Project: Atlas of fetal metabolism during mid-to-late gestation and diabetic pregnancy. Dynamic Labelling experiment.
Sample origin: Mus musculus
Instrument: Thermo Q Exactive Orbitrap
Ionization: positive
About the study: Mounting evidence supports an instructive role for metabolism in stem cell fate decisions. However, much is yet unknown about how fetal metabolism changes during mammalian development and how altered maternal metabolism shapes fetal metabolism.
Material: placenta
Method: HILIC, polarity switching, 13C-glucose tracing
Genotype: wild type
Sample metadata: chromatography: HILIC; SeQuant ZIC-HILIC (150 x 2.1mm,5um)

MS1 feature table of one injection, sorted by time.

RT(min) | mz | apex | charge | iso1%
1.02 | 406.2213 | 4.4e3 | - | -
1.02 | 126.0549 | 3.8e3 | - | -
1.02 | 212.0612 | 2.9e3 | - | -
1.02 | 151.0751 | 2.8e3 | - | -
1.02 | 299.1592 | 2.5e3 | - | -
1.02 | 148.0342 | 2.4e3 | - | -
1.02 | 211.0962 | 2.3e3 | - | -
1.08 | 95.0607 | 5.2e4 | - | -
1.08 | 112.1083 | 4.4e4 | - | -
1.08 | 149.0959 | 3.2e3 | - | -
1.08 | 318.1535 | 2.9e3 | - | -
1.13 | 143.1540 | 9.9e3 | - | -
1.19 | 144.9819 | 4.6e4 | - | -
1.19 | 212.1083 | 1.0e4 | - | -
1.19 | 209.1282 | 3.2e3 | - | -
1.24 | 90.0917 | 5.0e4 | - | -
1.24 | 130.0320 | 2.7e3 | - | -
1.24 | 162.0758 | 2.6e3 | - | -
1.30 | 242.2220 | 3.2e3 | - | -
1.30 | 198.1234 | 2.7e3 | - | -
1.30 | 182.1173 | 2.5e3 | - | -
1.30 | 126.0661 | 2.2e3 | - | -
1.35 | 95.0607 | 4.9e4 | - | -
1.35 | 446.1665 | 2.8e3 | - | -
1.35 | 283.1737 | 2.7e3 | - | -
1.35 | 139.0864 | 2.4e3 | - | -
1.41 | 203.1834 | 3.8e3 | - | -
1.41 | 224.1274 | 3.5e3 | - | -
1.41 | 421.1991 | 2.9e3 | - | -
1.41 | 295.9722 | 2.6e3 | - | -
1.41 | 382.0393 | 2.6e3 | - | -
1.41 | 88.0219 | 2.5e3 | - | -
1.41 | 145.0968 | 2.3e3 | - | -
1.41 | 181.0857 | 2.3e3 | - | -
1.46 | 212.0747 | 4.0e3 | - | -
1.46 | 256.0583 | 3.7e3 | - | -
1.46 | 296.0508 | 3.4e3 | - | -
1.46 | 279.1005 | 2.5e3 | - | -
1.46 | 158.0962 | 2.2e3 | - | -
1.52 | 252.0246 | 4.2e3 | - | -
1.52 | 141.1384 | 3.4e3 | - | -
1.52 | 129.1273 | 2.8e3 | - | -
1.52 | 244.1902 | 2.7e3 | - | -
1.52 | 264.1585 | 2.6e3 | - | -
1.57 | 132.1018 | 3.9e3 | - | -
1.63 | 212.0810 | 1.7e4 | - | -
1.68 | 299.2572 | 6.6e4 | - | -
1.73 | 832.5815 | 7.0e4 | 1 | 43
1.73 | 804.5489 | 6.6e4 | - | -
1.73 | 271.2261 | 5.4e4 | - | -
1.73 | 281.2468 | 4.1e4 | - | -
1.73 | 295.2258 | 3.4e4 | - | -
1.73 | 536.1644 | 2.1e4 | - | -
1.78 | 137.1323 | 1.0e5 | - | -
1.78 | 181.1584 | 9.4e4 | - | -
1.78 | 182.1537 | 9.2e4 | - | -
1.78 | 121.0648 | 8.7e4 | - | -
1.78 | 780.5507 | 8.3e4 | 1 | 77
1.78 | 175.1479 | 8.2e4 | - | -
1.78 | 756.5515 | 8.0e4 | - | -
1.78 | 125.0961 | 7.9e4 | - | -
1.78 | 153.1272 | 7.6e4 | - | -
1.78 | 168.1380 | 7.2e4 | - | -
1.78 | 107.0857 | 7.1e4 | - | -
1.78 | 147.1166 | 6.9e4 | - | -
1.78 | 167.1428 | 6.6e4 | - | -
1.78 | 151.1479 | 6.6e4 | - | -
1.78 | 81.0694 | 6.0e4 | - | -
1.78 | 161.1323 | 5.8e4 | - | -
1.78 | 766.5719 | 5.8e4 | - | -
1.78 | 706.5367 | 5.7e4 | - | -
1.78 | 830.5673 | 5.4e4 | - | -
1.78 | 133.1011 | 5.2e4 | - | -
1.78 | 193.1585 | 5.1e4 | - | -
1.78 | 388.1953 | 4.8e4 | - | -
1.78 | 313.1428 | 4.8e4 | - | -
1.78 | 400.2431 | 4.7e4 | - | -
1.78 | 165.1272 | 4.7e4 | - | -
1.78 | 83.0608 | 4.1e4 | - | -
1.78 | 207.1742 | 4.0e4 | - | -
1.78 | 179.1429 | 3.8e4 | - | -
1.78 | 730.5362 | 3.5e4 | - | -
1.78 | 768.5517 | 3.1e4 | - | -
1.78 | 140.1068 | 3.1e4 | - | -
1.78 | 154.1224 | 2.3e4 | - | -
1.83 | 158.1538 | 9.3e4 | - | -
1.83 | 83.0854 | 8.9e4 | - | -
1.83 | 383.2166 | 8.7e4 | 1 | 28
1.83 | 111.0807 | 8.4e4 | - | -
1.83 | 310.2362 | 8.1e4 | - | -
1.83 | 279.2312 | 7.4e4 | - | -
1.83 | 834.5980 | 6.4e4 | 1 | 67
1.83 | 136.0214 | 6.4e4 | - | -
1.83 | 361.2733 | 5.3e4 | - | -
1.83 | 78.1741 | 5.1e4 | - | -
1.83 | 119.0856 | 4.8e4 | - | -
1.83 | 353.2061 | 4.4e4 | - | -
1.83 | 97.0651 | 4.4e4 | - | -
1.83 | 221.1535 | 4.1e4 | - | -
1.83 | 171.1014 | 4.0e4 | - | -
